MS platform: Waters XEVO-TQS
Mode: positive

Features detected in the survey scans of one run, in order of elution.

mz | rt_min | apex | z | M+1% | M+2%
716.900 | 7.43 | 4.0e7 | - | - | -
423.745 | 7.43 | 4.0e7 | - | - | -
716.964 | 7.43 | 3.9e7 | - | - | -
717.156 | 7.43 | 3.9e7 | - | - | -
717.349 | 7.43 | 3.9e7 | - | - | -
717.028 | 7.43 | 3.7e7 | - | - | -
423.489 | 7.43 | 3.5e7 | - | - | -
628.617 | 7.46 | 7.4e7 | - | - | -
628.681 | 7.46 | 7.2e7 | - | - | -
627.977 | 7.46 | 5.9e7 | - | - | -
628.809 | 7.46 | 5.0e7 | - | - | -
583.995 | 7.49 | 6.9e7 | - | - | -
584.699 | 7.49 | 6.8e7 | - | - | -
628.745 | 7.49 | 6.3e7 | - | - | -
584.763 | 7.49 | 6.1e7 | - | - | -
583.931 | 7.49 | 5.5e7 | - | - | -
627.913 | 7.49 | 4.8e7 | - | - | -
584.827 | 7.49 | 4.5e7 | - | - | -
584.891 | 7.49 | 4.4e7 | - | - | -
585.019 | 7.49 | 3.9e7 | - | - | -
539.948 | 7.53 | 6.6e7 | - | - | -
540.716 | 7.53 | 6.5e7 | - | - | -
540.780 | 7.53 | 5.2e7 | - | - | -
540.844 | 7.53 | 4.5e7 | - | - | -
496.092 | 7.56 | 7.3e7 | - | - | -
496.605 | 7.56 | 6.8e7 | - | - | -
496.028 | 7.56 | 6.7e7 | - | - | -
495.964 | 7.56 | 6.4e7 | - | - | -
539.884 | 7.56 | 5.4e7 | - | - | -
774.453 | 7.56 | 5.1e7 | - | - | -
730.536 | 7.60 | 6.4e7 | - | - | -
730.344 | 7.60 | 6.2e7 | - | - | -
730.408 | 7.60 | 5.8e7 | - | - | -
730.472 | 7.60 | 5.5e7 | - | - | -
730.600 | 7.60 | 5.4e7 | - | - | -
496.669 | 7.60 | 5.4e7 | - | - | -
686.427 | 7.63 | 6.9e7 | - | - | -
686.363 | 7.63 | 6.7e7 | - | - | -
686.235 | 7.63 | 6.5e7 | - | - | -
686.299 | 7.63 | 6.5e7 | - | - | -
686.619 | 7.63 | 6.5e7 | - | - | -
686.555 | 7.63 | 6.2e7 | - | - | -
686.171 | 7.63 | 6.0e7 | - | - | -
686.683 | 7.63 | 5.9e7 | - | - | -
686.043 | 7.63 | 5.1e7 | - | - | -
642.254 | 7.66 | 7.4e7 | - | - | -
642.126 | 7.66 | 7.4e7 | - | - | -
642.574 | 7.66 | 7.3e7 | - | - | -
642.190 | 7.66 | 7.1e7 | - | - | -
642.062 | 7.66 | 6.1e7 | - | - | -
642.702 | 7.66 | 6.1e7 | - | - | -
642.638 | 7.66 | 6.1e7 | - | - | -
598.656 | 7.70 | 7.1e7 | - | - | -
598.016 | 7.70 | 6.4e7 | - | - | -
598.720 | 7.70 | 6.3e7 | - | - | -
832.582 | 7.70 | 4.6e7 | - | - | -
832.198 | 7.70 | 4.2e7 | - | - | -
832.646 | 7.70 | 4.1e7 | - | - | -
832.134 | 7.70 | 3.9e7 | - | - | -
554.353 | 7.73 | 6.9e7 | - | - | -
554.417 | 7.73 | 6.9e7 | - | - | -
554.481 | 7.73 | 6.8e7 | - | - | -
554.289 | 7.73 | 6.7e7 | - | - | -
554.225 | 7.73 | 6.5e7 | - | - | -
554.161 | 7.73 | 6.4e7 | - | - | -
554.097 | 7.73 | 6.2e7 | - | - | -
554.609 | 7.73 | 5.8e7 | - | - | -
554.033 | 7.73 | 5.6e7 | - | - | -
788.537 | 7.73 | 5.3e7 | - | - | -
554.673 | 7.73 | 5.3e7 | - | - | -
788.153 | 7.73 | 4.7e7 | - | - | -
788.665 | 7.73 | 4.7e7 | - | - | -
788.729 | 7.73 | 4.2e7 | - | - | -
788.089 | 7.73 | 3.8e7 | - | - | -
423.489 | 7.73 | 3.1e7 | - | - | -
554.545 | 7.77 | 6.1e7 | - | - | -
744.621 | 7.77 | 5.0e7 | - | - | -
553.969 | 7.77 | 4.8e7 | - | - | -
744.685 | 7.77 | 4.8e7 | - | - | -
744.813 | 7.77 | 3.8e7 | - | - | -
700.512 | 7.80 | 6.5e7 | - | - | -
700.576 | 7.80 | 6.5e7 | - | - | -
700.640 | 7.80 | 5.7e7 | - | - | -
700.704 | 7.80 | 5.2e7 | - | - | -
700.063 | 7.80 | 5.2e7 | - | - | -
510.306 | 7.80 | 4.2e7 | - | - | -
510.434 | 7.80 | 4.2e7 | - | - | -
699.999 | 7.80 | 4.1e7 | - | - | -
700.768 | 7.80 | 4.1e7 | - | - | -
657.490 | 7.83 | 4.2e7 | - | - | -
657.426 | 7.87 | 4.2e7 | - | - | -
657.554 | 7.87 | 3.3e7 | - | - | -
612.228 | 7.90 | 5.5e7 | - | - | -
612.164 | 7.90 | 5.2e7 | - | - | -
612.548 | 7.90 | 5.0e7 | - | - | -
612.100 | 7.90 | 4.7e7 | - | - | -
612.036 | 7.90 | 4.0e7 | - | - | -
611.972 | 7.90 | 4.0e7 | - | - | -
612.292 | 7.94 | 5.7e7 | - | - | -
612.356 | 7.94 | 5.4e7 | - | - | -
612.420 | 7.94 | 5.1e7 | - | - | -
612.484 | 7.94 | 4.8e7 | - | - | -
612.612 | 7.94 | 4.5e7 | - | - | -
253.492 | 7.97 | 4.8e7 | - | - | -
569.462 | 7.97 | 4.6e7 | - | - | -
254.325 | 7.97 | 4.5e7 | - | - | -
568.438 | 7.97 | 4.0e7 | - | - | -
568.182 | 7.97 | 4.0e7 | - | - | -
568.374 | 7.97 | 3.8e7 | - | - | -
568.246 | 7.97 | 3.8e7 | - | - | -
252.404 | 7.97 | 3.8e7 | - | - | -
568.054 | 7.97 | 3.5e7 | - | - | -
569.846 | 8.00 | 5.1e7 | - | - | -
569.654 | 8.00 | 5.1e7 | - | - | -
569.718 | 8.00 | 5.0e7 | - | - | -
569.526 | 8.00 | 5.0e7 | - | - | -
570.166 | 8.00 | 4.5e7 | - | - | -
571.959 | 8.04 | 6.2e7 | - | - | -
569.782 | 8.04 | 5.2e7 | - | - | -
569.590 | 8.04 | 5.1e7 | - | - | -
572.215 | 8.04 | 4.3e7 | - | - | -
569.398 | 8.04 | 4.2e7 | - | - | -
542.957 | 8.04 | 3.9e7 | - | - | -
715.876 | 8.04 | 2.9e7 | - | - | -
571.895 | 8.07 | 6.3e7 | - | - | -
254.261 | 8.07 | 6.0e7 | - | - | -
572.023 | 8.07 | 6.0e7 | - | - | -
569.910 | 8.07 | 5.4e7 | - | - | -
570.102 | 8.07 | 5.3e7 | - | - | -
572.151 | 8.07 | 5.2e7 | - | - | -
571.447 | 8.07 | 4.9e7 | - | - | -
572.919 | 8.07 | 3.6e7 | - | - | -
572.279 | 8.07 | 3.6e7 | - | - | -
617.414 | 8.07 | 3.4e7 | - | - | -
572.855 | 8.07 | 3.3e7 | - | - | -
595.199 | 8.07 | 3.2e7 | - | - | -
761.393 | 8.07 | 3.1e7 | - | - | -
278.657 | 8.11 | 7.3e7 | - | - | -
278.721 | 8.11 | 7.2e7 | - | - | -
253.684 | 8.11 | 7.1e7 | - | - | -
279.233 | 8.11 | 7.1e7 | - | - | -
254.197 | 8.11 | 7.0e7 | - | - | -
279.297 | 8.11 | 6.4e7 | - | - | -
278.593 | 8.11 | 6.3e7 | - | - | -
571.575 | 8.11 | 5.7e7 | - | - | -
571.511 | 8.11 | 5.7e7 | - | - | -
253.556 | 8.11 | 5.6e7 | - | - | -
279.361 | 8.11 | 5.3e7 | - | - | -
569.974 | 8.11 | 5.2e7 | - | - | -
572.087 | 8.11 | 5.1e7 | - | - | -
278.529 | 8.11 | 4.5e7 | - | - | -
570.230 | 8.11 | 4.3e7 | - | - | -
571.383 | 8.11 | 4.1e7 | - | - | -
587.516 | 8.11 | 3.9e7 | - | - | -
279.425 | 8.11 | 3.7e7 | - | - | -
565.109 | 8.11 | 3.6e7 | - | - | -
627.913 | 8.11 | 3.3e7 | - | - | -
571.831 | 8.14 | 6.1e7 | - | - | -
849.546 | 8.14 | 4.1e7 | - | - | -
849.482 | 8.14 | 3.9e7 | - | - | -
849.162 | 8.14 | 3.8e7 | - | - | -
849.610 | 8.14 | 3.7e7 | - | - | -
761.073 | 8.14 | 3.7e7 | - | - | -
848.842 | 8.14 | 3.5e7 | - | - | -
761.009 | 8.14 | 3.5e7 | - | - | -
671.895 | 8.14 | 3.4e7 | - | - | -
595.263 | 8.14 | 3.3e7 | - | - | -
788.665 | 8.14 | 3.3e7 | - | - | -
654.674 | 8.17 | 4.8e7 | - | - | -
100.188 | 8.17 | 4.1e7 | - | - | -
847.946 | 8.17 | 4.0e7 | - | - | -
804.798 | 8.17 | 3.9e7 | - | - | -
100.124 | 8.17 | 3.8e7 | - | - | -
654.930 | 8.21 | 5.9e7 | - | - | -
654.994 | 8.21 | 5.8e7 | - | - | -
654.866 | 8.21 | 5.5e7 | - | - | -
655.122 | 8.21 | 5.3e7 | - | - | -
358.310 | 8.21 | 5.1e7 | - | - | -
654.610 | 8.21 | 4.5e7 | - | - | -
849.418 | 8.21 | 4.3e7 | - | - | -
849.354 | 8.21 | 4.0e7 | - | - | -
805.374 | 8.21 | 4.0e7 | - | - | -
655.890 | 8.21 | 3.8e7 | - | - | -
655.058 | 8.24 | 5.9e7 | - | - | -
654.802 | 8.24 | 5.5e7 | - | - | -
654.738 | 8.24 | 5.0e7 | - | - | -
759.921 | 8.24 | 4.3e7 | - | - | -
654.545 | 8.24 | 4.2e7 | - | - | -
655.250 | 8.24 | 4.0e7 | - | - | -
655.186 | 8.28 | 4.7e7 | - | - | -
848.778 | 8.28 | 4.1e7 | - | - | -
521.061 | 8.31 | 4.6e7 | - | - | -
499.422 | 8.34 | 5.9e7 | - | - | -
499.358 | 8.34 | 5.5e7 | - | - | -
499.486 | 8.34 | 5.4e7 | - | - | -
499.294 | 8.34 | 5.1e7 | - | - | -
499.550 | 8.34 | 5.0e7 | - | - | -
543.085 | 8.34 | 4.9e7 | - | - | -
543.789 | 8.34 | 4.6e7 | - | - | -
543.021 | 8.34 | 4.5e7 | - | - | -
